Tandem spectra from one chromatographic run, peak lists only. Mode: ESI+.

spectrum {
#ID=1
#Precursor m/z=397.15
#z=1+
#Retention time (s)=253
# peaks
397.150=1000 379.141=758 361.130=833
343.118=397 333.134=665 319.119=340
315.122=751 305.139=359 301.107=376
291.123=347 287.128=604 273.112=567
269.117=350 259.096=346 255.101=347
245.117=373 241.122=363 231.101=331
227.107=434 215.106=377 201.091=354
187.112=354
}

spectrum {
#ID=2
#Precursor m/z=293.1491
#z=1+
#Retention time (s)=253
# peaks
293.149=684 276.120=119 275.138=280
275.100=68 264.123=929 261.124=93
258.113=109 248.128=86 231.151=103
220.133=1000 218.118=218 203.107=103
202.123=750 187.112=60 175.112=61
173.096=69 159.117=67 159.080=61
152.071=146 138.092=85 124.076=85
110.060=69
}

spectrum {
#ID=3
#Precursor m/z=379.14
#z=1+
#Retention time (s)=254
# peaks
379.141=1000 361.172=312 361.132=440
347.124=180 343.118=217 333.135=298
315.160=175 315.123=427 297.148=157
297.112=234 287.128=233 273.113=204
269.118=234 255.101=187 241.122=216
227.107=247 213.091=157 211.112=188
199.112=155 173.096=191 171.117=170
157.101=199
}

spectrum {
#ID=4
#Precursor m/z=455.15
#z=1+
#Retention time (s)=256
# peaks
447.347=619 437.141=949 423.134=570
419.128=622 401.123=528 391.139=817
377.123=519 373.129=1000 359.109=611
355.118=541 345.136=589 331.118=599
327.123=590 299.128=533 285.113=537
269.118=481 255.102=522 227.108=487
159.081=484 135.081=622 109.065=590
95.049=475
}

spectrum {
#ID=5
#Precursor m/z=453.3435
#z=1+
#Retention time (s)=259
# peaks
453.344=1000 447.348=38 435.333=739
435.175=41 417.163=36 399.145=26
389.160=31 389.116=38 371.150=29
371.113=27 343.118=32 340.260=48
339.274=37 325.144=35 322.249=372
228.160=90 227.175=45 226.192=110
209.165=382 114.091=304 113.107=59
96.081=107
}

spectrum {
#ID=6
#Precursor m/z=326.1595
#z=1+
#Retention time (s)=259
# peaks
326.160=1000 308.149=116 294.133=135
280.154=548 266.139=160 248.128=289
230.118=133 220.133=122 203.107=298
202.123=233 193.122=216 191.107=103
175.112=349 165.091=90 161.096=226
155.107=91 152.071=104 133.101=147
119.086=126 95.086=443 88.039=119
80.050=108
}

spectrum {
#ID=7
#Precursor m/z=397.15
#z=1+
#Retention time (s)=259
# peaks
397.146=966 379.141=1000 361.129=729
351.146=523 343.118=338 333.134=948
319.119=532 315.122=720 305.138=344
301.107=398 287.128=727 273.112=390
271.133=320 269.117=504 259.097=384
255.102=370 241.122=387 227.107=500
215.106=366 203.107=325 199.112=322
189.091=309
}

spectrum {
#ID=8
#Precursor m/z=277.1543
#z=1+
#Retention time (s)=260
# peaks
277.154=1000 259.140=74 259.105=81
245.094=48 245.056=130 235.107=49
232.133=587 231.139=50 217.100=166
204.139=89 190.123=119 189.128=58
189.091=50 175.087=134 171.117=64
161.133=54 159.117=48 157.076=348
147.117=50 130.086=575 130.066=69
120.081=210
}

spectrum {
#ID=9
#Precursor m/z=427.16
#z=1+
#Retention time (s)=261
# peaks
409.154=653 391.138=759 373.126=476
363.146=636 363.107=331 349.129=414
345.134=1000 331.118=561 327.122=376
317.139=503 303.122=432 299.128=452
289.107=382 285.112=459 261.111=370
257.116=358 243.102=352 227.108=336
189.092=382 173.096=339 147.081=332
109.065=350
}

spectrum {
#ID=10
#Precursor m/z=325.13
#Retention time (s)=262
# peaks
325.129=1000 307.158=284 307.120=740
293.145=447 289.107=437 279.122=519
261.113=695 247.096=387 243.101=416
233.116=399 219.101=388 217.123=269
215.107=472 205.085=246 201.091=424
191.107=249 187.112=439 177.091=321
175.111=298 173.096=411 161.096=267
159.081=264
}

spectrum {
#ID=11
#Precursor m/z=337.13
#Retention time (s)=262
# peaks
337.131=1000 319.159=393 319.120=465
305.150=196 301.144=255 301.108=241
291.125=355 273.149=290 273.113=427
255.139=220 245.117=317 231.101=267
229.122=197 227.107=279 213.092=201
203.107=205 199.112=243 185.096=236
173.097=244 171.117=233 157.101=210
145.101=202
}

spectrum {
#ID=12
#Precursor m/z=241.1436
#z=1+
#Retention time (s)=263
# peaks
241.144=410 223.133=1000 205.122=55
195.102=44 181.086=43 167.071=71
165.091=200 149.096=50 149.060=43
139.112=81 135.081=43 125.096=81
123.117=335 123.081=60 121.101=130
121.065=107 109.065=114 107.086=134
101.023=870 95.086=42 85.029=162
81.070=45
}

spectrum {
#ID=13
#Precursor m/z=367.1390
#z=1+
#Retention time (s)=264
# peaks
367.141=1000 349.171=328 349.131=683
335.121=379 331.156=326 331.118=403
321.135=438 303.123=573 289.109=262
285.149=240 285.112=394 275.129=356
261.112=273 257.117=458 243.102=304
229.122=403 215.107=350 211.112=260
201.091=280 187.112=263 173.096=304
171.117=274
}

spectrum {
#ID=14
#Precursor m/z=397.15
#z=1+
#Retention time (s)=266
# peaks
397.148=1000 379.139=506 361.129=499
351.147=361 333.135=642 315.123=570
305.139=328 301.108=324 291.124=284
287.128=430 273.113=421 271.133=264
269.118=292 255.102=296 245.117=348
241.122=292 231.102=268 229.123=314
227.107=364 199.112=266 173.096=286
157.101=289
}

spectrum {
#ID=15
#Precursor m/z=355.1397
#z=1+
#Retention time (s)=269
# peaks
321.132=795 303.121=672 293.138=753
293.101=707 275.127=1000 261.110=732
247.133=774 233.117=823 229.122=570
215.107=814 205.086=616 203.106=646
201.091=631 175.076=579 173.096=650
167.071=714 161.096=556 159.081=575
135.080=581 123.081=589 109.065=645
95.049=705
}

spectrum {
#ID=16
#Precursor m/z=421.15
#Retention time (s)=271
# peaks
421.150=1000 403.184=133 403.137=337
389.130=137 385.173=141 385.124=174
375.147=194 357.134=223 339.159=152
339.124=147 329.140=134 311.128=184
297.149=131 297.113=153 283.134=113
269.118=116 227.108=114 225.128=112
223.114=123 211.112=121 169.102=112
109.065=113
}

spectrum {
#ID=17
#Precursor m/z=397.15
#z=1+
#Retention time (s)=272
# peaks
397.146=1000 379.139=641 361.130=547
351.145=487 343.118=332 333.134=748
319.119=402 315.123=579 305.139=270
301.107=358 287.128=496 273.112=458
269.117=346 255.102=357 245.117=323
241.122=309 231.102=322 229.123=337
227.107=344 201.091=289 185.096=316
173.096=270
}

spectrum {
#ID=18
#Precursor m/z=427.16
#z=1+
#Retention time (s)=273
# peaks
427.154=902 409.148=609 391.138=744
373.125=439 363.146=1000 349.130=517
345.134=775 331.118=590 327.122=548
317.138=578 313.108=425 303.123=522
299.128=713 285.112=614 257.118=500
229.122=407 217.086=386 215.107=468
201.092=461 187.075=419 109.065=446
83.049=397
}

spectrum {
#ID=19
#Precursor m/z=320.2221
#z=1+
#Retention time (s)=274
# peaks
320.222=1000 302.210=51 302.140=28
288.123=16 278.212=156 274.145=17
260.201=158 242.191=50 162.092=68
152.107=23 145.101=18 142.123=64
136.112=27 119.086=19 110.097=71
107.086=25 105.070=18 96.081=25
95.086=20 93.070=40 91.054=16
81.070=28
}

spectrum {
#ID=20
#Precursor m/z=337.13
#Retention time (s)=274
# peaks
337.130=1000 319.158=400 319.120=471
305.112=216 301.144=360 291.124=393
273.149=313 273.113=395 245.116=319
231.101=317 227.108=261 217.122=299
213.091=230 203.107=272 199.112=253
189.091=216 187.112=224 173.096=237
171.117=287 159.117=215 157.101=308
145.101=231
}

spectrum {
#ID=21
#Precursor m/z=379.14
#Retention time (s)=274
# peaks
379.140=1000 361.170=340 361.131=448
347.122=211 343.154=203 343.121=202
333.135=294 315.160=247 315.123=297
301.108=177 297.149=169 297.112=177
287.129=294 273.113=241 271.133=173
269.118=255 255.138=183 241.122=203
229.122=165 227.107=173 213.092=170
171.117=162
}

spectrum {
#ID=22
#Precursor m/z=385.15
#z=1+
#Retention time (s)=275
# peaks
367.263=440 367.136=668 349.127=862
339.147=453 331.118=466 321.133=998
307.118=637 303.123=1000 289.107=490
285.112=446 275.128=563 261.112=691
257.118=586 247.097=481 243.102=593
233.116=490 231.102=458 215.107=551
173.096=432 135.080=489 123.080=454
109.065=542
}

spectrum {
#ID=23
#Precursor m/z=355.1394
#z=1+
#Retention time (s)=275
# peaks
337.129=868 319.155=379 319.118=544
309.134=473 291.123=1000 277.108=452
273.112=639 263.126=436 259.096=449
249.112=369 245.118=727 231.102=706
217.123=408 217.087=348 213.092=327
203.107=479 189.091=506 187.112=350
175.112=354 162.092=975 159.081=333
145.102=347
}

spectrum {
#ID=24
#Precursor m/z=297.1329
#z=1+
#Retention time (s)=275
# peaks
297.133=387 279.123=296 261.113=133
251.128=701 233.118=1000 219.102=121
215.107=204 205.123=447 205.085=80
191.107=185 189.128=81 187.112=184
177.091=82 173.097=156 159.117=88
149.096=81 145.101=90 137.060=206
125.060=96 109.065=95 97.065=135
83.049=149
}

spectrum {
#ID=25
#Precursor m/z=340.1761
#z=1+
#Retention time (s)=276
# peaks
340.176=1000 294.170=80 280.154=754
262.144=165 248.128=102 234.149=90
230.118=87 220.134=88 205.123=68
203.107=87 202.123=207 175.112=83
174.128=68 166.086=100 161.096=107
140.071=114 138.092=90 119.086=66
102.055=78 95.086=185 88.039=363
80.050=183
}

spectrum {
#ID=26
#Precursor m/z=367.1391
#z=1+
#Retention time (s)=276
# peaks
367.139=1000 349.170=285 349.131=611
335.122=293 331.156=260 331.118=399
321.134=386 303.159=246 303.123=594
285.149=259 285.112=334 275.129=318
261.113=277 257.117=359 243.138=249
243.101=299 229.123=373 215.108=350
201.091=250 187.112=257 173.096=241
171.117=232
}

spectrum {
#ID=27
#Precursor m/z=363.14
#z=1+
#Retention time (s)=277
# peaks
345.175=609 345.136=1000 331.127=425
327.158=468 327.126=444 317.140=901
303.126=491 299.164=387 299.128=760
285.114=402 281.118=494 271.134=554
257.116=513 255.138=462 253.123=541
243.138=437 229.122=398 225.128=467
215.105=389 211.113=417 173.096=408
157.102=395
}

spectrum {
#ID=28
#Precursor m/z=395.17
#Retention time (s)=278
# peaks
395.174=1000 377.163=694 377.124=667
363.154=455 359.150=550 349.166=326
349.127=376 341.139=322 331.155=642
331.118=657 313.143=636 303.124=381
289.108=361 285.149=372 285.113=438
271.131=469 271.099=404 257.117=419
229.122=401 225.128=329 215.107=400
171.117=342
}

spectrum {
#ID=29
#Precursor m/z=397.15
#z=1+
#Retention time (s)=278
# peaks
397.149=946 379.139=761 361.129=814
351.146=562 333.134=1000 319.119=454
315.159=414 315.123=605 301.107=489
287.128=670 273.112=666 269.118=381
259.097=425 245.116=392 241.123=406
231.102=361 229.123=424 227.107=462
215.107=392 171.117=370 145.102=363
109.065=369
}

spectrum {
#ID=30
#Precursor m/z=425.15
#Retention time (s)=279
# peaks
407.182=584 407.127=838 389.167=731
389.115=655 379.136=538 361.171=593
361.127=1000 343.156=846 343.120=546
329.140=540 315.123=676 301.108=568
287.128=567 283.133=509 273.113=549
255.102=578 227.108=483 215.107=587
213.091=490 211.113=472 201.092=601
189.091=491
}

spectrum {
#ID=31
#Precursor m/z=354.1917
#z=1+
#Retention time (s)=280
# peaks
354.192=925 336.146=49 336.109=55
294.170=1000 276.160=31 248.164=32
244.133=31 234.149=54 216.139=81
205.122=38 188.106=27 187.112=34
180.102=43 173.096=31 166.087=43
154.086=61 145.101=35 140.071=50
119.086=34 102.055=220 95.086=163
94.065=158
}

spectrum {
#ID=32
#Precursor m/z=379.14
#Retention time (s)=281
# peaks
379.139=1000 361.177=302 361.133=440
347.164=173 343.155=249 343.118=223
333.134=355 315.160=223 315.124=399
297.112=220 287.129=292 269.151=174
269.118=259 255.138=175 255.102=188
241.123=245 227.107=211 213.126=170
213.091=187 211.113=174 201.091=187
199.111=189
}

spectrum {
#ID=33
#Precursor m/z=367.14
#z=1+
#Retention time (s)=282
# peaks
367.139=1000 349.168=496 349.131=776
331.155=441 331.118=522 321.134=474
303.159=284 303.123=784 289.108=343
285.149=394 285.113=426 275.128=432
261.113=339 257.154=330 257.117=498
243.138=278 243.102=370 229.123=469
215.107=416 213.128=297 187.112=324
173.097=339
}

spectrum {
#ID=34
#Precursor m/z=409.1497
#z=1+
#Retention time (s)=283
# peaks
409.150=1000 391.181=192 391.137=481
373.129=296 363.146=338 345.134=522
331.120=209 327.160=203 327.123=354
317.139=279 303.123=201 299.128=281
285.113=235 281.117=197 271.133=235
257.118=237 243.101=175 241.123=222
239.108=202 215.108=188 183.118=224
173.096=182
}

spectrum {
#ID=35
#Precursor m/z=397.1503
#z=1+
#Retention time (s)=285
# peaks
397.145=1000 379.137=674 365.133=817
361.169=352 361.126=656 351.146=524
337.128=342 333.134=717 319.120=419
315.123=602 301.107=433 287.128=556
273.112=549 269.117=366 255.102=367
245.117=384 241.123=404 231.102=343
227.107=376 217.122=354 213.092=350
187.112=342
}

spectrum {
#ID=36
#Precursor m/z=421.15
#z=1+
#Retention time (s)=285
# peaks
421.150=1000 403.190=225 403.135=261
385.175=132 385.124=164 375.143=212
357.172=135 357.135=212 343.120=146
339.158=123 339.129=120 329.139=148
315.124=130 311.128=213 297.113=141
283.134=118 269.117=161 255.139=110
241.122=139 227.108=131 159.080=116
95.049=117
}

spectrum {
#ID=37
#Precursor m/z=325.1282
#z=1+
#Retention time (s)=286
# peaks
325.127=1000 307.155=367 307.118=705
289.144=388 289.107=374 279.123=413
261.112=571 247.096=367 243.102=310
233.117=428 229.087=275 219.101=393
215.107=382 205.122=251 205.086=255
201.092=427 191.107=305 187.112=321
173.096=406 159.117=265 159.081=324
157.102=252
}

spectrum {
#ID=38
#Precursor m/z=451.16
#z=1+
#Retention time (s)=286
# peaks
451.157=1000 447.348=181 433.147=394
419.140=136 415.133=215 405.156=180
387.142=325 369.131=246 359.151=142
341.139=179 327.123=212 323.127=152
313.144=160 239.107=180 223.113=147
205.086=165 159.081=145 157.102=138
135.081=135 119.086=144 109.065=158
95.050=154
}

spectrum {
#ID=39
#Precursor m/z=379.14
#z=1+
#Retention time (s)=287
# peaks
379.139=1000 361.170=332 361.130=417
343.156=269 343.119=213 333.171=190
333.134=293 315.159=299 315.123=355
301.108=165 297.149=212 297.113=220
287.129=256 273.147=165 273.113=217
269.118=218 255.137=175 255.102=162
241.123=198 227.107=200 199.112=184
171.117=170
}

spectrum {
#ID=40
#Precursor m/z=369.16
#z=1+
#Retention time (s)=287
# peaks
351.146=775 333.134=724 323.151=396
315.122=396 305.138=1000 305.103=363
291.123=590 287.128=904 273.113=408
259.133=604 245.117=569 231.102=466
227.108=368 217.122=476 217.086=386
203.106=416 199.112=396 189.091=427
173.097=356 161.096=394 157.102=416
109.065=346
}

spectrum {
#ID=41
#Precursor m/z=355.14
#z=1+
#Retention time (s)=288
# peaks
337.130=934 319.155=439 319.118=821
309.134=561 291.123=1000 277.108=542
273.149=486 273.112=698 263.126=403
259.097=463 249.112=418 245.117=743
231.102=667 227.107=409 217.122=391
217.087=476 203.107=605 189.091=428
187.112=496 161.096=387 157.101=396
119.086=390
}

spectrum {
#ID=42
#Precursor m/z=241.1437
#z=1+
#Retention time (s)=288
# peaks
241.144=738 223.133=441 205.123=314
195.102=316 185.081=258 181.086=696
177.091=187 167.071=1000 163.112=474
163.076=253 139.076=261 137.096=182
135.081=318 125.060=179 121.065=194
111.081=184 109.101=625 107.086=232
99.044=323 97.065=475 95.086=175
93.070=161
}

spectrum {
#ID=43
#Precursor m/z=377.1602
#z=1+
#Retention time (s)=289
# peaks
377.164=1000 359.153=377 359.114=221
345.144=167 341.141=212 331.157=252
331.118=141 313.144=347 295.133=196
285.149=178 285.114=144 271.133=154
267.138=169 257.117=154 253.123=162
239.108=138 232.119=191 229.123=136
225.128=151 211.112=153 118.086=317
101.060=191
}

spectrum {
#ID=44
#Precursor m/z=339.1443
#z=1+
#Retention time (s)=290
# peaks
339.144=1000 321.134=608 307.127=234
303.123=422 293.138=417 275.128=609
261.113=323 257.117=372 247.132=304
243.101=299 233.117=337 229.122=390
219.101=250 215.107=389 201.128=261
201.091=321 187.112=360 173.097=338
171.117=265 159.117=267 159.081=274
145.101=250
}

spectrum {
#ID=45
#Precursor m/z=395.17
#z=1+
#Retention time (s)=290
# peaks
395.173=1000 377.165=718 377.124=452
359.150=657 359.112=320 349.129=451
341.140=359 331.154=702 331.118=464
313.143=552 313.107=320 303.123=400
299.128=321 285.148=401 285.112=438
271.133=434 257.118=384 243.138=320
243.102=351 229.122=401 215.107=341
199.112=331
}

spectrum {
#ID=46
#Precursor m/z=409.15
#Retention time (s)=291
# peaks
409.149=1000 391.180=198 391.136=414
377.123=158 373.172=166 373.125=238
363.146=273 345.134=397 331.118=235
327.160=191 327.123=270 317.139=159
303.124=193 299.128=282 285.113=224
271.133=251 267.103=194 257.118=207
239.107=183 229.122=166 199.112=159
197.096=163
}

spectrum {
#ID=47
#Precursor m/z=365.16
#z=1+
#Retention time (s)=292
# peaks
365.164=1000 347.152=633 347.114=320
333.144=341 329.139=467 319.156=336
319.118=254 301.144=600 301.108=279
287.129=249 283.133=279 273.114=235
259.132=235 255.138=298 241.123=280
227.107=296 213.127=245 213.092=233
199.112=271 185.097=254 182.081=286
173.096=250
}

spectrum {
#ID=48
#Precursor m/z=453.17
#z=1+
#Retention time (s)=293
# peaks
447.350=868 435.172=646 417.154=713
389.164=846 371.150=1000 343.155=549
329.139=589 325.145=598 315.124=487
311.128=612 283.133=533 257.118=473
251.107=470 241.123=494 229.123=483
213.092=462 211.111=485 201.091=452
177.091=454 173.097=512 159.081=476
95.049=549
}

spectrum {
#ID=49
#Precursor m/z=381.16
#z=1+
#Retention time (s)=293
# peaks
381.155=1000 363.146=670 349.138=282
345.134=528 335.150=370 321.135=241
317.139=609 303.123=330 299.127=432
289.144=273 275.128=329 271.133=469
257.117=387 243.139=300 243.101=285
229.122=406 215.108=336 201.091=254
187.112=262 173.096=278 171.117=242
157.101=276
}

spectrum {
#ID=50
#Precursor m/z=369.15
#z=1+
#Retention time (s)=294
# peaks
369.154=1000 351.146=767 333.134=809
323.150=369 315.122=331 305.138=802
291.123=442 287.128=773 273.112=422
263.126=327 259.133=406 259.096=361
245.117=507 231.102=446 227.107=378
217.123=471 203.107=337 189.091=315
187.112=337 173.096=350 161.097=314
157.102=315
}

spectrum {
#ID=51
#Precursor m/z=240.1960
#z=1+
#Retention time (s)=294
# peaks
240.196=1000 223.133=27 223.097=18
222.150=18 222.112=35 222.076=49
208.097=31 180.101=40 172.134=222
170.118=48 162.055=21 116.071=40
112.112=62 109.101=44 109.065=21
107.086=30 104.071=440 98.060=31
95.086=22 87.044=121 86.060=52
81.070=18
}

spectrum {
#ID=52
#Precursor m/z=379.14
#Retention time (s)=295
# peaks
379.138=1000 361.168=436 361.129=364
347.160=226 343.155=312 333.171=218
333.134=289 315.159=356 315.123=414
297.148=290 287.129=252 273.113=207
269.154=251 269.118=238 255.138=219
255.101=212 241.122=234 231.076=292
227.107=210 213.092=220 133.086=214
89.060=379
}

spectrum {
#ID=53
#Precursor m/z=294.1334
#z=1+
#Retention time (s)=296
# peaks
294.134=1000 276.232=22 276.123=881
262.141=26 262.107=44 258.113=553
248.128=110 234.112=45 230.118=141
220.097=34 216.103=19 204.101=23
202.122=101 202.086=21 188.105=37
174.090=27 150.092=490 139.039=84
138.092=135 122.097=27 111.043=30
83.048=20
}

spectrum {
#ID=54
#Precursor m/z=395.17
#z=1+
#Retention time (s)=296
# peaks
395.172=1000 377.162=663 377.123=364
359.150=543 349.165=279 349.128=343
341.138=275 331.155=581 331.118=365
317.140=335 313.143=463 303.123=343
299.128=309 285.146=314 285.113=280
271.132=409 243.138=336 243.101=278
229.122=349 215.107=291 161.096=271
157.101=269
}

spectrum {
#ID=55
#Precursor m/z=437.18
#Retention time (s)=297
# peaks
419.179=1000 419.132=509 401.165=938
373.170=712 373.124=703 359.112=481
355.155=692 327.160=659 327.122=641
313.140=577 313.112=530 309.149=463
295.132=601 285.112=561 283.133=517
281.117=548 267.138=536 253.123=543
241.124=486 199.112=453 109.065=459
95.049=542
}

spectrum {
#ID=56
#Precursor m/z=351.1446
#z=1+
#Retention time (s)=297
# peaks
351.145=1000 333.172=187 333.135=471
315.160=198 315.123=346 305.139=389
291.124=194 287.128=427 273.113=237
269.118=232 259.134=269 245.117=271
241.123=300 227.107=248 217.123=238
213.128=187 203.107=193 199.112=231
187.112=194 173.096=208 171.117=192
157.101=233
}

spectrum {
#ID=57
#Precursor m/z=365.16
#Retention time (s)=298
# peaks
365.162=1000 347.153=521 347.114=235
333.142=222 329.139=398 319.156=328
301.144=502 301.108=221 287.129=262
283.133=285 273.147=260 273.113=211
259.134=273 255.138=349 241.123=308
227.107=271 215.107=202 213.128=242
199.112=209 173.096=225 171.117=203
157.102=218
}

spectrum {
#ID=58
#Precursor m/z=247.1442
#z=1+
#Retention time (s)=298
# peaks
247.145=646 230.118=298 229.136=34
218.105=29 215.118=39 212.107=91
204.139=25 202.123=1000 202.085=24
201.077=31 200.095=37 188.107=24
187.112=26 184.112=31 176.143=21
176.107=55 174.128=114 174.092=140
173.084=23 159.117=33 148.112=29
}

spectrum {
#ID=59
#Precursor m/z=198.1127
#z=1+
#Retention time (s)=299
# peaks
198.113=424 166.087=132 152.107=28
138.092=201 124.076=1000
}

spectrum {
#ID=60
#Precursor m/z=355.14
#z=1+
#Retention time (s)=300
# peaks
337.129=749 319.154=504 319.118=725
309.131=696 291.123=1000 277.108=659
273.112=760 263.127=462 259.096=486
249.112=468 245.118=747 231.102=765
217.123=705 217.086=542 203.107=733
189.091=593 187.112=514 185.096=455
173.096=532 161.096=488 157.101=473
145.101=536
}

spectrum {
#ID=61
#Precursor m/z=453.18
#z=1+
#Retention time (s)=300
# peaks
453.175=1000 447.348=116 435.169=133
421.152=123 417.151=110 389.163=130
371.148=163 357.135=101 353.140=88
343.154=101 343.122=86 329.139=102
325.145=84 311.127=94 297.112=94
283.133=89 267.081=102 227.107=84
173.096=85 135.080=82 121.065=84
109.065=82
}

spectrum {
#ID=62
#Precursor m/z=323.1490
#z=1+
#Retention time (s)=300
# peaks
323.152=1000 305.140=465 291.133=409
287.128=342 277.144=500 277.108=260
263.137=299 259.133=522 231.138=325
218.118=387 217.122=361 203.107=326
199.112=264 189.091=274 175.112=360
173.097=315 171.117=313 159.117=270
157.102=296 147.117=411 145.101=281
95.049=300
}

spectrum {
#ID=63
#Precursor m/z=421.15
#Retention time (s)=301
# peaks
421.149=1000 403.333=232 403.181=143
403.135=276 389.124=100 385.169=168
375.143=166 367.156=105 357.172=184
357.134=182 339.160=170 329.139=149
325.145=110 315.123=104 297.146=117
297.117=103 283.133=120 269.118=108
241.123=131 225.128=137 215.107=102
107.086=101
}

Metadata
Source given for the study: environmental samples
Mass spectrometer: Q Exactive
Sample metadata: extract: PPL solid-phase extraction, methanol elution; latitude and longitude as deposited: 34.85 N, 121.49 W; method: C18 reverse phase, positive ESI, Q Exactive; material: seawater dissolved organic matter
Data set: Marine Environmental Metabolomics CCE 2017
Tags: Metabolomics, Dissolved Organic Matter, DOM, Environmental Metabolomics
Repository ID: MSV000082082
